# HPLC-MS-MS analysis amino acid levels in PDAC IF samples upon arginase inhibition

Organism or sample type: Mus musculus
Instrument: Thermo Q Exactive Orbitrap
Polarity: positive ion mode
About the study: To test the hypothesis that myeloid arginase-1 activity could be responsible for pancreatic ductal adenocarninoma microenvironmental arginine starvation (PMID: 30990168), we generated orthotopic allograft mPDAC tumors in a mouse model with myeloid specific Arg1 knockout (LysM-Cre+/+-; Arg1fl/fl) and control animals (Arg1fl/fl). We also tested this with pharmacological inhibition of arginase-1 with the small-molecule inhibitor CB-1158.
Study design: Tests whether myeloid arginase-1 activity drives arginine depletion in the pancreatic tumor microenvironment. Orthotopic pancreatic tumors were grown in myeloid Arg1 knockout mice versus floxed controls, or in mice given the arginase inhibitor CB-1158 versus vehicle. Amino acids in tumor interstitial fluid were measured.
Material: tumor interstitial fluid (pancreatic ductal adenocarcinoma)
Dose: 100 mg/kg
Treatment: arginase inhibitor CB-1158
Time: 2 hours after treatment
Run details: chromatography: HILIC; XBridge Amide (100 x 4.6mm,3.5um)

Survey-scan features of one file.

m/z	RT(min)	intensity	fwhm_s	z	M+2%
402.2325	7.02	3.9e5	6	1	-
199.1803	7.02	3.8e5	8	-	-
407.1880	7.02	2.2e5	6	-	-
208.7181	7.02	1.8e5	4	-	-
111.0916	7.02	1.6e5	29	-	-
211.5619	7.02	1.6e5	7	-	-
146.1173	7.02	1.6e5	11	-	-
182.0478	7.02	1.4e5	8	-	-
263.1387	7.02	1.3e5	10	-	-
239.2119	7.02	1.1e5	7	-	-
236.1502	7.02	8.1e4	5	-	-
214.9418	7.02	7.2e4	4	-	-
104.1069	7.02	6.3e4	33	-	-
158.9806	7.02	6.0e4	10	-	-
187.0960	7.02	5.7e4	6	-	-
216.0207	7.02	5.5e4	9	-	-
125.1072	7.02	4.2e4	28	-	-
110.0712	7.02	3.8e4	87	-	-
240.1015	7.04	5.0e5	10	1	-
211.1313	7.04	5.0e5	7	-	-
198.0102	7.04	3.7e5	22	-	-
166.0722	7.04	2.7e5	8	-	-
156.9838	7.04	2.0e5	10	-	-
208.7212	7.04	1.7e5	11	-	-
356.1534	7.04	1.1e5	4	-	-
211.9836	7.04	1.0e5	21	-	-
143.0813	7.04	6.3e4	18	-	-
191.1325	7.04	5.4e4	5	-	-
254.1403	7.04	4.2e4	10	-	-
140.0704	7.04	3.4e4	18	-	-
192.1226	7.07	2.0e5	7	-	-
208.7241	7.07	1.4e5	8	-	-
211.5568	7.07	1.4e5	10	-	-
314.1066	7.07	1.3e5	7	-	-
138.0911	7.07	1.1e5	9	-	-
298.1140	7.07	6.7e4	8	-	-
199.1433	7.07	4.9e4	7	-	-
96.0555	7.07	4.0e4	23	-	-
176.0375	7.07	3.8e4	19	-	-
136.1120	7.09	7.7e5	9	1	-
106.0862	7.09	4.5e5	13	-	-
244.1540	7.09	3.2e5	10	1	-
358.2063	7.09	2.0e5	10	1	-
121.0647	7.09	1.2e5	9	-	-
168.9604	7.09	7.9e4	21	-	-
236.1298	7.09	5.6e4	10	-	-
138.1276	7.09	5.1e4	19	-	-
118.1225	7.09	3.2e4	11	-	-
411.1172	7.12	1.2e5	9	-	-
116.1068	7.14	3.2e5	9	-	-
224.1126	7.14	5.1e4	15	-	-
271.0742	7.14	4.8e4	8	-	-
225.1954	7.14	4.2e4	11	-	-
150.1057	7.14	3.8e4	8	-	-
112.0504	7.17	8.1e5	15	1	-
228.0976	7.17	3.7e5	15	1	-
314.1802	7.17	1.4e5	9	1	-
155.1176	7.17	5.4e4	9	-	-
232.1695	7.17	5.0e4	9	-	-
177.0433	7.20	1.9e5	12	-	-
179.0402	7.20	1.8e5	12	-	-
264.1256	7.20	4.1e4	8	-	-
150.1066	7.20	3.8e4	9	-	-
338.0495	7.22	2.4e5	12	-	-
340.0466	7.22	1.7e5	14	-	-
173.0807	7.22	1.5e5	9	-	-
232.1634	7.22	1.1e5	12	-	-
232.1661	7.22	1.1e5	12	-	-
285.0464	7.22	8.1e4	12	-	-
342.0435	7.22	6.0e4	14	-	-
287.0436	7.22	4.4e4	11	-	-
173.0918	7.25	1.3e5	12	-	-
336.0523	7.25	1.3e5	14	-	-
233.1521	7.25	6.5e4	11	-	-
146.0268	7.25	3.4e4	11	-	-
130.0497	7.27	6.4e5	15	-	-
144.0653	7.27	3.4e5	25	-	-
159.0763	7.27	1.9e5	16	-	-
222.0967	7.27	1.2e5	18	-	-
171.0762	7.27	1.0e5	19	-	-
135.0664	7.27	7.7e4	14	-	-
159.0510	7.27	6.7e4	7	-	-
127.0500	7.27	5.9e4	16	-	-
176.0778	7.27	3.4e4	6	-	-
219.0793	7.30	2.9e5	7	-	-
113.1072	7.30	2.8e5	29	-	-
270.1542	7.30	2.5e5	9	-	-
158.0809	7.30	2.3e5	16	-	-
190.1070	7.30	1.6e5	12	-	-
127.0725	7.30	1.3e5	6	-	-
253.1279	7.30	1.3e5	7	-	-
204.0866	7.30	1.3e5	15	-	-
148.0602	7.30	1.1e5	14	-	-
120.0686	7.30	1.1e5	30	-	-
147.0761	7.30	1.1e5	20	-	-
169.0606	7.30	9.7e4	17	-	-
204.1228	7.30	6.7e4	14	-	-
156.1016	7.30	5.1e4	13	-	-
186.0755	7.30	4.8e4	10	-	-
153.0656	7.30	4.3e4	15	-	-
172.1330	7.30	4.3e4	11	-	-
155.0814	7.30	3.4e4	7	-	-
276.1800	7.32	5.9e5	9	1	-
138.0427	7.32	4.4e5	9	-	-
176.1036	7.32	3.1e5	11	-	-
270.0848	7.32	1.8e5	6	-	-
275.1096	7.32	1.5e5	6	-	-
123.1166	7.32	1.2e5	10	-	-
385.3162	7.32	1.1e5	7	-	-
286.1503	7.32	1.1e5	6	-	-
170.0598	7.32	1.0e5	9	-	-
201.1116	7.32	9.4e4	34	-	-
178.0719	7.32	8.8e4	7	-	-
186.1617	7.32	7.6e4	17	-	-
202.1072	7.32	7.5e4	13	-	-
285.0825	7.32	6.4e4	6	-	-
104.9922	7.32	5.9e4	4	-	-
183.0761	7.32	5.6e4	10	-	-
256.1174	7.32	5.2e4	6	-	-
256.1749	7.32	5.0e4	21	-	-
174.1488	7.32	4.8e4	9	-	-
186.0579	7.32	4.7e4	6	-	-
112.0754	7.32	4.6e4	23	-	-
152.0564	7.32	4.6e4	6	-	-
176.1195	7.34	5.1e5	10	-	-
444.1932	7.34	4.5e5	6	-	-
434.1660	7.34	4.0e5	6	-	-
146.0598	7.34	3.8e5	10	-	-
159.0915	7.34	3.6e5	10	-	-
144.0805	7.34	3.5e5	11	-	-
190.1435	7.34	3.5e5	9	-	-
177.1016	7.34	3.3e5	10	-	-
218.1859	7.34	3.3e5	9	-	-
473.2635	7.34	3.1e5	4	-	-
200.0848	7.34	2.6e5	7	-	-
231.0836	7.34	2.3e5	9	-	-
206.0943	7.34	2.0e5	9	-	-
132.0809	7.34	1.9e5	9	-	-
268.1037	7.34	1.6e5	25	-	-
262.2008	7.34	1.5e5	30	-	-
243.2173	7.34	1.5e5	4	-	-
246.2059	7.34	1.4e5	13	-	-
248.1694	7.34	1.4e5	28	-	-
365.0014	7.34	1.1e5	6	-	-
363.1477	7.34	5.8e4	11	-	-
121.0646	7.34	5.7e4	9	-	-
288.1800	7.34	5.3e4	6	-	-
111.0809	7.37	5.0e5	10	-	-
118.0649	7.37	4.7e5	10	-	-
158.0897	7.37	3.4e5	10	-	-
278.1705	7.37	3.4e5	8	-	-
289.1863	7.37	3.1e5	6	-	-
174.1065	7.37	3.0e5	8	-	-
177.2067	7.37	3.0e5	8	-	-
165.0935	7.37	3.0e5	8	-	-
226.1279	7.37	2.8e5	10	-	-
190.0861	7.37	2.4e5	10	-	-
103.0541	7.37	2.1e5	10	-	-
152.1073	7.37	2.1e5	11	-	-
274.0811	7.37	1.8e5	10	-	-
332.0954	7.37	1.7e5	9	-	-
265.0346	7.37	1.7e5	9	-	-
177.1195	7.37	1.4e5	8	-	-
249.0606	7.37	1.3e5	10	-	-
303.0648	7.37	1.2e5	9	-	-
146.9801	7.37	1.1e5	89	-	-
387.2133	7.37	1.1e5	9	-	-
478.1959	7.37	9.7e4	14	-	-
174.1125	7.37	9.5e4	16	-	-
432.7299	7.37	9.1e4	13	-	-
206.4717	7.37	8.3e4	6	-	-
167.0484	7.37	8.3e4	6	-	-
241.9974	7.37	7.5e4	7	-	-
91.0527	7.37	7.4e4	14	-	-
121.0780	7.37	7.4e4	10	-	-
213.9340	7.37	5.2e4	14	-	-
239.1484	7.37	4.6e4	24	-	-
217.1395	7.39	7.6e5	7	-	-
166.0803	7.39	6.7e5	8	-	-
207.1122	7.39	5.9e5	7	-	-
169.0841	7.39	5.8e5	10	-	-
130.0650	7.39	5.8e5	13	-	-
209.1016	7.39	4.7e5	8	-	-
243.0527	7.39	4.5e5	11	-	-
149.0594	7.39	3.7e5	8	-	-
178.1174	7.39	3.5e5	8	-	-
167.0833	7.39	3.3e5	10	-	-
140.1247	7.39	2.8e5	7	-	-
131.0492	7.39	2.6e5	10	-	-
140.0791	7.39	2.6e5	8	-	-
236.0507	7.39	1.9e5	7	-	-
264.0538	7.39	1.9e5	8	-	-
231.1334	7.39	1.7e5	9	-	-
82.9448	7.39	1.2e5	37	-	-
247.0575	7.39	1.2e5	8	-	-
107.0489	7.39	9.8e4	10	-	-
395.1477	7.39	9.5e4	7	-	-
244.1903	7.39	9.0e4	29	-	-
219.1222	7.39	7.7e4	39	-	-
197.9601	7.39	6.6e4	10	-	-
